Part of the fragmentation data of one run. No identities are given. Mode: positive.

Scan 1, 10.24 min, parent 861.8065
(561.488, 489) | (562.491, 902) | (563.504, 530) | (564.507, 999) | (574.491, 118) | (575.501, 236) | (576.507, 472) | (587.502, 228) | (588.508, 486) | (590.523, 222)
(601.518, 388) | (602.523, 879) | (604.536, 114) | (844.747, 236)

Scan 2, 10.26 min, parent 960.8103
(130.159, 26) | (264.269, 159) | (614.621, 186) | (615.534, 21) | (942.863, 999)

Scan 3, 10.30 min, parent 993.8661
(88.113, 999) | (137.070, 497) | (976.811, 398)

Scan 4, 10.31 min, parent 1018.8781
(88.113, 154) | (549.489, 18) | (1001.679, 73) | (1001.713, 97) | (1001.771, 97) | (1018.879, 999)

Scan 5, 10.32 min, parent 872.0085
(121.107, 56) | (573.480, 752) | (574.484, 590) | (574.502, 326) | (576.501, 999) | (598.498, 125) | (599.512, 187) | (600.512, 687) | (601.530, 250) | (602.519, 63)
(784.600, 214) | (854.730, 620)

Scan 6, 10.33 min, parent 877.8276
(575.503, 121) | (576.506, 521) | (577.510, 971) | (578.515, 999) | (579.525, 676) | (580.528, 504) | (601.519, 84) | (602.522, 405) | (603.525, 848) | (604.529, 791)
(605.539, 183) | (606.542, 151) | (842.757, 36) | (860.767, 247)

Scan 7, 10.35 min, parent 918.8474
(88.114, 153) | (576.504, 14) | (577.518, 20) | (578.527, 17) | (601.515, 18) | (602.521, 27) | (603.525, 19) | (605.551, 43) | (612.883, 14) | (613.890, 176)
(614.893, 84) | (858.755, 43) | (901.740, 8) | (918.840, 999)

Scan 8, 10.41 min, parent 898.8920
(203.179, 47) | (269.226, 52) | (287.237, 89) | (313.273, 78) | (339.289, 69) | (551.501, 243) | (575.500, 126) | (577.519, 999) | (599.501, 677) | (601.518, 622)
(603.536, 126) | (625.518, 432) | (627.534, 44) | (881.758, 435)

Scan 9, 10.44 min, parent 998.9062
(88.114, 149) | (89.117, 25) | (102.130, 6) | (116.144, 264) | (651.539, 11) | (653.554, 8) | (998.900, 999)

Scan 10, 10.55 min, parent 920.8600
(88.114, 143) | (575.495, 82) | (577.519, 47) | (578.518, 78) | (579.527, 7) | (580.538, 6) | (603.527, 23) | (604.530, 55) | (621.482, 7) | (623.491, 9)
(623.509, 6) | (860.781, 52) | (903.739, 21) | (920.854, 999)

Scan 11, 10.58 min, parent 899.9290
(576.511, 109) | (577.518, 133) | (578.522, 263) | (599.502, 415) | (600.506, 809) | (601.517, 455) | (602.520, 999) | (603.528, 85) | (604.535, 147) | (625.514, 63)
(626.521, 168) | (812.618, 68) | (864.755, 86) | (882.762, 701)

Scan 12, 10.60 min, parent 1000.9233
(88.114, 120) | (89.117, 20) | (116.144, 494) | (1000.914, 999)

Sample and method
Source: Mus musculus
Sample: genotype: Bmal1 knockdown (shBmal1 adenovirus); treatment: 5% ethanol diet, 10 days; material: liver tissue (pooled); method: positive mode
Study: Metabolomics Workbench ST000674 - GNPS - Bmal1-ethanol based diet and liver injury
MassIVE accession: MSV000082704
